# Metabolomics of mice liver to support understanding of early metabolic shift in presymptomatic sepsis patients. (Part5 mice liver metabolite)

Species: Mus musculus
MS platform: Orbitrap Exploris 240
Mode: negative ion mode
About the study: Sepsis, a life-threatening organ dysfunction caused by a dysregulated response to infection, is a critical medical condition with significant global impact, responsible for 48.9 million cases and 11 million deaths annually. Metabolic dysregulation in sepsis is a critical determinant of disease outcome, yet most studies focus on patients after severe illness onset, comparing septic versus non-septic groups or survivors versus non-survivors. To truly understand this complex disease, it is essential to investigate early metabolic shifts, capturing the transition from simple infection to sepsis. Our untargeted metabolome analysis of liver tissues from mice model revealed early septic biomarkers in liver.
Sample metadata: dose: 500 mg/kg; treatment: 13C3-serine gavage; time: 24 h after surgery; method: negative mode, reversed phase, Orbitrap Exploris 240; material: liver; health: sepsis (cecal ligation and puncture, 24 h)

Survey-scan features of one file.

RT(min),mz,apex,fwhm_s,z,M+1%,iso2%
4.33,126.881,1.6e5,9,-,-,-
4.33,307.856,1.4e5,12,-,-,-
4.33,494.790,7.0e4,6,1,24,52
4.33,248.887,6.2e4,6,-,-,-
4.33,238.858,6.2e4,6,-,-,-
4.33,197.890,5.7e4,6,-,-,-
4.33,656.715,5.7e4,6,1,34,-
4.34,219.845,1.6e5,9,-,-,-
4.34,187.861,9.7e4,6,-,-,-
4.34,257.819,6.0e4,6,-,-,-
4.34,255.822,6.0e4,6,-,-,-
4.34,189.871,6.0e4,6,-,-,-
4.35,205.840,3.4e5,6,-,-,-
4.35,197.902,3.3e5,10,-,-,-
4.35,207.837,3.3e5,6,-,-,-
4.35,161.850,1.4e5,6,-,-,-
4.35,219.863,1.3e5,6,-,-,-
4.35,199.899,1.2e5,10,-,-,-
4.35,163.847,1.2e5,6,-,-,-
4.35,511.793,1.2e5,8,-,-,-
4.35,223.902,1.1e5,10,-,-,-
4.35,238.875,1.1e5,6,-,-,-
4.35,209.834,1.1e5,6,-,-,-
4.35,293.885,1.0e5,8,-,-,-
4.35,248.904,9.6e4,10,-,-,-
4.35,187.873,9.4e4,8,-,-,-
4.35,153.913,9.2e4,10,-,-,-
4.35,148.879,7.2e4,12,-,-,-
4.35,213.873,7.1e4,8,-,-,-
4.35,252.916,7.0e4,10,-,-,-
4.35,123.878,6.5e4,6,-,-,-
4.35,197.808,5.7e4,6,-,-,-
4.35,265.890,5.6e4,9,-,-,-
4.35,283.856,5.5e4,6,-,-,-
4.35,195.811,5.5e4,5,-,-,-
4.35,228.846,5.3e4,5,-,-,-
4.37,137.036,5.3e4,4,-,-,-
4.38,102.949,3.0e5,8,-,-,-
4.38,362.042,1.6e5,3,-,-,-
4.38,244.130,1.5e5,3,-,-,-
4.38,341.984,1.3e5,3,1,22,49
4.38,352.013,1.2e5,3,1,24,34
4.38,262.087,9.9e4,3,-,-,-
4.38,401.215,6.3e4,4,-,-,-
4.39,267.099,2.7e5,3,-,-,-
4.39,187.109,1.6e5,3,-,-,-
4.39,307.016,7.3e4,3,-,-,-
4.39,317.044,7.3e4,3,-,-,-
4.39,220.129,5.9e4,3,-,-,-
4.40,325.997,3.6e5,3,1,13,9
4.40,305.939,2.1e5,3,-,-,-
4.40,315.968,2.1e5,3,-,-,-
4.40,461.065,2.0e5,3,-,-,-
4.40,506.063,1.8e5,3,-,-,-
4.40,483.928,1.6e5,3,1,43,-
4.40,460.057,1.5e5,3,-,-,-
4.40,307.936,1.3e5,3,-,-,-
4.40,425.922,8.5e4,4,-,-,-
4.40,370.994,8.4e4,3,1,17,-
4.40,314.960,7.5e4,4,-,-,-
4.40,367.000,6.8e4,3,-,-,-
4.40,334.005,6.5e4,3,-,-,-
4.40,317.965,5.9e4,3,-,-,-
4.41,302.136,1.0e5,3,-,-,-
4.42,336.168,2.1e5,3,-,-,-
4.43,205.065,2.8e5,3,1,7,-
4.43,336.859,2.1e5,13,1,10,-
4.43,231.099,1.2e5,3,-,-,-
4.43,134.988,7.6e4,18,-,-,-
4.43,213.088,7.1e4,3,-,-,-
4.43,138.907,5.8e4,13,-,-,-
4.43,349.988,5.5e4,3,-,-,-
4.43,258.916,5.5e4,5,-,-,-
4.43,303.913,5.2e4,6,-,-,-
4.45,160.842,3.8e5,6,1,2,107
4.45,136.910,2.0e5,5,-,-,-
4.45,170.871,1.7e5,7,-,-,-
4.45,128.878,1.3e5,7,-,-,-
4.45,157.872,1.3e5,5,-,-,-
4.45,183.848,1.2e5,6,-,-,-
4.45,187.861,1.1e5,4,-,-,-
4.45,136.863,1.1e5,11,-,-,-
4.45,326.830,9.0e4,6,-,-,-
4.45,238.858,8.4e4,6,-,-,-
4.45,185.845,7.6e4,6,-,-,-
4.45,248.887,7.4e4,4,-,-,-
4.45,161.850,7.2e4,3,-,-,-
4.45,193.877,6.5e4,5,-,-,-
4.46,132.868,3.6e5,11,-,-,-
4.46,127.870,3.4e5,5,-,-,-
4.46,227.894,3.1e5,5,-,-,-
4.46,137.899,2.6e5,5,-,-,-
4.46,308.162,2.5e5,3,1,18,-
4.46,229.874,2.0e5,6,-,-,-
4.46,197.902,1.9e5,6,-,-,-
4.46,207.837,1.9e5,3,-,-,-
4.46,205.840,1.9e5,3,-,-,-
4.46,219.846,1.7e5,5,-,-,-
4.46,172.868,1.3e5,7,-,-,-
4.46,364.003,1.2e5,3,-,-,-
